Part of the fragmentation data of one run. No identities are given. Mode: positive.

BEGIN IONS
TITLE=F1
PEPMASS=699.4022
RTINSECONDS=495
177.0889 3
337.1033 100
338.1064 18
339.1109 3
377.1870 2
577.3007 2
603.4461 11
604.4475 5
END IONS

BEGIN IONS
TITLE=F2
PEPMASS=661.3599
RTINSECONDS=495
112.0831 5
142.9378 11
149.0899 4
151.0407 4
168.1513 5
177.0891 11
195.0617 6
283.1150 6
317.2492 5
361.2666 5
365.1413 7
385.3772 5
386.3067 5
541.4060 19
542.4109 10
557.4012 6
581.3994 6
581.4553 6
595.4452 4
659.4270 4
659.5228 5
661.3549 100
END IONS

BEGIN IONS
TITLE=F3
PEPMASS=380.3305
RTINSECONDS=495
97.0075 6
99.1160 6
100.1181 7
133.0808 5
138.9466 6
141.1629 100
142.1649 9
143.1684 7
149.0244 7
151.1458 5
196.1211 6
204.0768 6
223.1440 58
224.1472 12
225.1471 7
238.1619 6
241.1530 5
242.1549 6
331.2064 6
337.1157 6
363.3008 21
364.3073 10
END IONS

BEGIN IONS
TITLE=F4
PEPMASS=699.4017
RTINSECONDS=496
105.0308 5
177.0889 5
335.1838 2
337.1028 100
338.1050 18
339.1091 3
377.1909 2
603.4404 17
604.4501 6
678.4559 2
697.4565 5
END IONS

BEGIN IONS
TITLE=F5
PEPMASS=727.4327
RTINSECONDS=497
141.1633 8
223.1458 8
224.1496 2
363.3003 12
364.3053 4
365.1346 100
366.1383 26
367.1422 3
647.4651 4
649.4744 3
END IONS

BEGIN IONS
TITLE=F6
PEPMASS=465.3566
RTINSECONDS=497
98.9854 7
125.0188 6
125.1322 6
135.0443 6
142.1710 6
177.0865 6
181.1174 6
182.9091 7
191.1059 6
199.1452 6
241.1288 6
246.1810 6
284.1279 6
308.0741 6
308.2695 7
311.2052 9
325.0732 9
397.0283 7
423.2934 8
437.3358 6
463.5276 7
465.3538 100
END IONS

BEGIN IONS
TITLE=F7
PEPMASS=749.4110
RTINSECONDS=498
111.0457 4
173.1521 7
245.1268 5
251.0418 3
251.1816 2
309.2747 4
365.1392 3
385.2831 100
385.8031 4
386.2855 28
387.2941 2
388.2864 4
403.2321 3
629.4572 17
630.4647 8
648.4742 4
649.4679 3
743.0620 3
746.6506 3
747.5743 7
747.6528 3
749.4074 37
END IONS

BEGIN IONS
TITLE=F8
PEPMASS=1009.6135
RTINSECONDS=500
215.1327 2
221.0771 1
283.1874 2
341.2680 2
377.1937 1
383.1612 2
469.2387 2
495.2814 2
523.2829 1
537.2927 2
563.3560 2
684.3628 3
709.4088 2
737.4136 2
883.4598 3
884.4622 2
897.4818 2
923.5291 3
924.5367 2
1005.6506 4
1006.6556 2
1009.6055 100
END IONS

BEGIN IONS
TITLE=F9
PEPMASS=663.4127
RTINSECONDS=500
105.0322 20
111.0440 5
123.0408 4
129.0540 5
177.0902 100
178.0927 7
201.1125 4
333.2973 2
341.2678 55
342.2680 11
343.2678 4
369.2236 6
377.1938 48
378.1965 12
379.2122 4
401.2193 3
505.2400 4
541.3692 15
542.3795 7
543.3799 3
625.4650 3
661.3957 3
END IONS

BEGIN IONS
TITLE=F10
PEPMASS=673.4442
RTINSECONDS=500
111.0432 14
129.0553 8
170.0878 6
175.0081 8
177.0865 5
187.0722 7
235.0954 8
273.1653 10
279.0857 8
283.2614 8
295.1490 7
296.1732 7
297.0941 5
313.1628 23
313.2771 10
353.1618 11
354.1518 8
393.1260 15
395.2700 13
533.2834 9
670.9576 6
673.4411 100
END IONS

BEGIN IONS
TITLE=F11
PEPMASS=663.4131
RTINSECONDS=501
105.0323 18
111.0428 3
123.0437 3
177.0900 100
178.0920 11
201.1119 5
341.2665 66
342.2703 16
369.2273 3
377.1945 45
378.1967 14
387.2365 5
455.3746 2
505.2421 3
541.3716 12
542.3741 4
625.4710 2
626.4679 2
END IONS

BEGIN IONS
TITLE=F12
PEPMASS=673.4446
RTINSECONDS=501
111.0433 10
124.9803 7
128.0603 9
170.1137 5
175.0121 5
181.0906 5
187.0733 6
193.0178 6
273.1689 18
280.0907 6
283.2608 8
295.1495 12
297.0983 13
313.1589 9
314.1672 7
353.1563 9
393.1257 8
535.4235 9
635.4470 5
652.4717 6
653.4638 6
673.4417 100
END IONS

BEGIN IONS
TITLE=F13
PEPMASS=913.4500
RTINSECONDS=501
105.0325 5
111.0436 10
123.0427 6
137.0944 6
175.0104 5
177.0886 13
201.1160 6
223.0918 6
269.0660 5
345.1304 8
378.1994 6
423.2097 7
477.2350 5
477.3157 21
527.2253 7
577.2971 9
578.3021 7
579.3096 5
599.2803 27
600.2866 15
617.2900 18
913.4469 100
END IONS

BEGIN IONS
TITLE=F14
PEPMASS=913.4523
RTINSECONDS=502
105.0310 12
123.0438 6
177.0899 21
178.0926 7
183.1012 4
201.1094 6
223.0936 4
255.1601 6
345.1304 6
399.1757 5
527.2166 4
528.2313 5
578.2917 8
599.2845 28
600.2817 19
601.2919 6
617.2944 13
685.3867 6
773.2844 5
892.4441 5
893.4739 4
913.4457 100
END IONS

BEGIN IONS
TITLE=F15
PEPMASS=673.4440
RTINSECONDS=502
111.0450 5
129.0547 3
175.0117 7
177.0939 3
193.0243 3
201.1129 3
261.1178 3
273.1648 9
295.1488 6
296.1538 5
313.1587 11
315.1703 5
329.3095 4
353.1630 4
393.1274 5
395.2733 6
490.4942 3
533.2831 5
664.4913 3
670.5059 4
671.4095 6
673.4402 100
END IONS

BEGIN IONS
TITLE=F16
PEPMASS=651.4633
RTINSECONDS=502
98.8549 7
98.9864 7
129.0497 10
239.0555 7
246.1654 8
255.2214 7
273.1674 100
274.1708 12
279.0887 8
281.0798 9
309.1742 7
335.1874 7
337.1011 45
338.1068 9
493.2877 9
494.2908 8
561.3879 11
633.4424 40
634.4527 23
635.4525 12
649.3867 18
649.4595 9
END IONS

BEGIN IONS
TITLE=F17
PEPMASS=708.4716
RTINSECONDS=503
118.9782 6
123.0813 7
177.0865 10
186.1173 5
197.1386 5
201.0096 5
225.1693 6
273.1693 5
294.1818 5
316.2195 5
337.1051 5
341.2665 8
365.1334 100
366.1381 21
366.1882 5
407.2142 5
411.2441 5
434.7369 5
664.4042 5
687.5660 5
706.4744 5
708.4661 70
END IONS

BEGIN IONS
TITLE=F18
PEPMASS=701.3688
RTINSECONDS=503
105.0331 7
106.0377 7
123.1166 4
137.1294 4
143.0828 4
177.0882 8
178.0991 4
201.1112 5
239.1233 4
243.1057 4
251.0935 4
309.2827 4
310.2710 4
323.2585 4
337.1010 26
338.1070 9
343.1570 5
377.1917 6
617.4273 4
631.4770 4
699.4058 4
701.3639 100
END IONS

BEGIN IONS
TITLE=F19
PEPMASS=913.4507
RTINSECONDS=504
105.0308 9
123.0416 10
177.0892 11
178.0898 10
201.1112 6
209.1176 7
341.1835 6
435.3591 7
477.3226 11
527.2305 14
528.2318 7
579.2954 7
599.2829 25
600.2758 20
617.2850 15
618.3030 9
772.3649 7
773.3039 8
814.8577 11
893.4641 7
911.4683 11
913.4448 100
END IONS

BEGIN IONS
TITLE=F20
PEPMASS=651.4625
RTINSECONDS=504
98.9815 9
111.0430 27
112.0474 12
128.0311 11
129.0512 9
142.1331 9
155.0745 11
193.0870 10
199.1060 11
201.1106 11
245.1870 9
273.1688 100
274.1706 20
275.1718 14
292.1485 9
337.1053 33
338.0670 10
396.2681 14
633.4430 58
634.4570 19
648.4326 12
649.4224 11
END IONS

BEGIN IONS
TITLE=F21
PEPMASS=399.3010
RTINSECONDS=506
95.0825 7
119.0880 8
127.1128 7
149.1264 7
173.1325 7
199.0668 6
203.1408 7
245.1240 19
246.1273 11
251.1566 6
252.0648 6
259.1412 11
260.1506 6
273.2162 6
293.1395 8
299.1665 6
369.8399 7
397.2975 10
397.3414 6
399.2986 100
END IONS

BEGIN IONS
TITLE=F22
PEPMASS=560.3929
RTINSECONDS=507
107.0461 4
121.0999 3
125.0589 4
149.0973 4
150.9870 3
163.1084 7
163.1338 3
185.1153 4
237.1273 3
238.1344 6
257.0992 7
323.2870 7
368.2853 4
369.2214 6
370.2338 4
388.1887 3
448.2775 3
474.3506 3
477.2959 4
524.3789 4
558.3855 8
560.3875 100
END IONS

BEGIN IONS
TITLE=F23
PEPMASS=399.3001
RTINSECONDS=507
91.0512 6
105.0634 5
106.0337 4
131.0793 6
145.0970 5
154.0907 5
158.9984 4
160.1196 4
175.1447 5
177.0898 4
189.1567 5
227.1727 4
237.0649 4
245.1245 16
259.1434 14
260.1427 8
273.1800 5
302.2826 4
315.8098 5
396.3690 16
397.3723 5
399.2981 100
END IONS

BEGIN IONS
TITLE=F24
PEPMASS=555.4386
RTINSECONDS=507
109.0976 9
121.0967 10
163.1105 15
190.1206 15
191.1048 9
191.1252 11
218.1127 9
234.1080 8
236.1264 99
237.1328 15
252.1211 10
254.1374 100
255.1396 15
267.1217 7
273.1688 7
273.2358 7
323.2913 10
348.2486 8
366.2627 84
367.2570 35
538.4068 11
553.4203 8
END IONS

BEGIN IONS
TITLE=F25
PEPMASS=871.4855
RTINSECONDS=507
105.0327 7
111.0458 4
123.0424 5
177.0883 11
191.1361 4
243.1787 4
263.1883 4
345.1254 5
435.3459 6
477.3301 4
495.2828 5
531.1522 4
545.2457 5
549.3345 15
560.3966 9
750.4655 5
867.5226 6
868.5267 5
868.6238 6
869.5120 4
869.6058 4
871.4802 100
END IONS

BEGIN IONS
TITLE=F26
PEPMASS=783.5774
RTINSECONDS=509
105.0716 5
149.0248 5
151.1141 4
171.1110 4
201.1140 4
269.1726 4
301.1370 8
343.1530 6
392.2849 5
393.2962 100
394.2979 25
395.3030 8
399.1824 4
413.2663 48
413.7235 5
414.2673 17
415.2720 4
483.2561 4
527.2645 4
704.6452 4
781.4565 4
781.6343 4
END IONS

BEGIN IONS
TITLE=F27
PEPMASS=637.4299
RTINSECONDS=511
125.1323 10
185.1396 8
187.0136 9
197.0606 8
223.1543 9
225.1277 9
248.0876 9
253.1454 11
255.1945 10
292.1601 13
293.1734 8
311.1632 8
335.1886 21
335.9014 11
337.0950 13
338.1010 11
352.1716 13
447.3251 12
453.3654 10
465.3271 10
577.4629 24
637.4280 100
END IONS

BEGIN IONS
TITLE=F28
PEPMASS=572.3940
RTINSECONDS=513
119.0484 2
131.0906 2
146.0925 2
147.1228 2
159.0760 2
174.0964 2
175.1096 5
176.1169 2
177.0891 2
184.1045 2
202.1234 7
203.1046 3
225.0679 3
248.1245 3
249.1291 2
250.1395 2
266.1392 4
267.1373 4
268.1478 4
317.1712 3
348.1434 3
572.3909 100
END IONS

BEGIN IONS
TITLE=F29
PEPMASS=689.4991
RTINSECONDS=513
111.0428 5
112.0834 3
134.1033 3
141.1134 8
177.0876 6
215.0441 3
263.2365 3
273.1665 3
313.1624 5
336.2365 3
338.2768 5
355.2765 3
356.2875 3
522.3682 3
633.4823 3
652.5125 4
669.5420 3
685.5750 3
686.4431 5
686.5615 5
687.4535 12
689.4961 100
END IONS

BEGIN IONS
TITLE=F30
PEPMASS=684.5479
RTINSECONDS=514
95.0850 14
161.1295 12
213.1472 13
245.2250 12
277.2109 18
278.2173 12
295.2271 25
296.2234 12
313.1661 12
337.2726 26
338.2722 12
351.2510 37
355.2809 52
356.2939 13
519.4044 20
521.3757 14
631.4909 37
649.5028 13
666.4886 14
667.5264 35
681.5697 14
684.5574 100
END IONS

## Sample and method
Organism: Homo sapiens
MS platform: maXis
This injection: material: skin swab
Data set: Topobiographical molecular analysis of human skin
